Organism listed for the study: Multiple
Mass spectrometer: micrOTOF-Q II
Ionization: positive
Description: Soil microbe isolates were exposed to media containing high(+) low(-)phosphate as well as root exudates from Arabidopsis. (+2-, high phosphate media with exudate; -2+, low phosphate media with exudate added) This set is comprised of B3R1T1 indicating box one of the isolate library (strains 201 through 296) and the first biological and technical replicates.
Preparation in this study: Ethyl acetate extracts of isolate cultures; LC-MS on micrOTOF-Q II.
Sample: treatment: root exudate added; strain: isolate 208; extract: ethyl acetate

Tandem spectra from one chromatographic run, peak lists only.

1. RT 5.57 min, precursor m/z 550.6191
strong (>30%): 497.277
medium (5-30%): 298.348 441.212 442.217 498.280

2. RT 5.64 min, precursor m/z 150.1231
strong (>30%): 135.100 150.125
medium (5-30%): 134.092 136.102

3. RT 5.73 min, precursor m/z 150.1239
strong (>30%): 135.101 150.126
medium (5-30%): 134.094 136.104
weak (<5%): 120.073

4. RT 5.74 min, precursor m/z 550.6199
strong (>30%): 298.347 313.182
medium (5-30%): 299.342 481.373 507.383 509.368 512.312 547.822 548.401

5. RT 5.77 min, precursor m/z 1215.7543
strong (>30%): 313.180 553.386
medium (5-30%): 314.189 554.395
weak (<5%): 1213.738

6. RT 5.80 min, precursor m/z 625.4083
strong (>30%): 313.181 314.184 554.394 555.398
medium (5-30%): 311.290 315.179 316.172 340.354 553.375 556.384
weak (<5%): 341.365

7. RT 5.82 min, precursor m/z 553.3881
strong (>30%): 313.186 553.394
medium (5-30%): 263.201 314.188 315.183

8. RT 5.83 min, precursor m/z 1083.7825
strong (>30%): 313.184 553.392
medium (5-30%): 314.186 554.394 555.392
weak (<5%): 263.202

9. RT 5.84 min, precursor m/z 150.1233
strong (>30%): 135.100 150.125
medium (5-30%): 134.092 136.103
weak (<5%): 120.074

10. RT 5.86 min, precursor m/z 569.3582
strong (>30%): 226.951 401.197 567.442
medium (5-30%): 150.123 158.954 300.880 322.871 329.171 390.864 402.199 529.353 566.507

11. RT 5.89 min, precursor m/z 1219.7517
strong (>30%): 1215.766 1216.770 1217.762
medium (5-30%): 703.415 704.426 733.418 937.568 938.572 994.592 1219.762

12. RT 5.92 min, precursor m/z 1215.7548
strong (>30%): 1213.743 1215.762
medium (5-30%): 259.173 369.199 703.413 704.428 733.428 937.580 938.573
weak (<5%): 219.166 336.827 357.210 425.235 427.243 443.242 553.409 631.401 734.433 897.578 907.552 921.583 935.547 936.560 940.574 994.597 1156.286 1159.702 1161.695

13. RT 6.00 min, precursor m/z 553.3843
strong (>30%): 313.182 550.626 551.631
medium (5-30%): 263.205 312.178 314.186 315.192
weak (<5%): 298.347 551.450

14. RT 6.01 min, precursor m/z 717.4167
strong (>30%): 497.278
medium (5-30%): 193.155 441.213 498.285 499.281
weak (<5%): 348.901 488.837 605.310

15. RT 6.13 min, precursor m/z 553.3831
strong (>30%): 550.622 551.630
medium (5-30%): 216.923 298.353 312.172 313.182 510.388 551.438

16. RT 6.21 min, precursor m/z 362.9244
strong (>30%): 158.962

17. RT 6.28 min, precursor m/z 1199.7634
strong (>30%): 1199.776
medium (5-30%): 921.586 922.590 1197.762
weak (<5%): 219.173 259.169 897.588 898.595 899.608 900.608 919.573 920.573 923.596

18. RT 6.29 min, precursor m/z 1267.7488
strong (>30%): 1197.763 1198.757 1199.772 1200.779
medium (5-30%): 1201.783 1202.788

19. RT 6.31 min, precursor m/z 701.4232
strong (>30%): 701.429
medium (5-30%): 226.951
weak (<5%): 158.961 227.959 476.806 618.344 629.339 630.360 644.382 645.360 646.386 647.396 698.525

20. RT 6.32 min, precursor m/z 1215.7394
strong (>30%): 1213.743 1215.749
medium (5-30%): 226.965 494.799 1160.708 1199.761 1212.721
weak (<5%): 523.444 844.594

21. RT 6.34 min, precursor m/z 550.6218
strong (>30%): 313.186 507.359 510.391
medium (5-30%): 508.362 509.394 511.391 525.389 547.449 548.359

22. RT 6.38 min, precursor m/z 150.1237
strong (>30%): 135.102 150.126
medium (5-30%): 134.094 136.106
weak (<5%): 120.077

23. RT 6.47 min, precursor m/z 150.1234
strong (>30%): 135.100 150.125
medium (5-30%): 134.093
weak (<5%): 136.102

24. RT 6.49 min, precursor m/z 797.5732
strong (>30%): 150.123 794.904

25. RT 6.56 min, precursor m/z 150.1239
strong (>30%): 135.100 150.125
medium (5-30%): 134.092 136.103

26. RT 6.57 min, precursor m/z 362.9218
strong (>30%): 158.961 284.296 360.349

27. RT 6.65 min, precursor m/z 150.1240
strong (>30%): 135.100 150.124
medium (5-30%): 134.093 136.102
weak (<5%): 120.075

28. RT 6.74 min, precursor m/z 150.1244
strong (>30%): 135.100 150.125
medium (5-30%): 134.091
weak (<5%): 120.073 136.102

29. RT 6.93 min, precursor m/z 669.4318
strong (>30%): 226.952 667.402

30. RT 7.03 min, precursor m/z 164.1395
strong (>30%): 164.142
medium (5-30%): 120.073 134.090 135.102 136.120 149.116
weak (<5%): 147.085
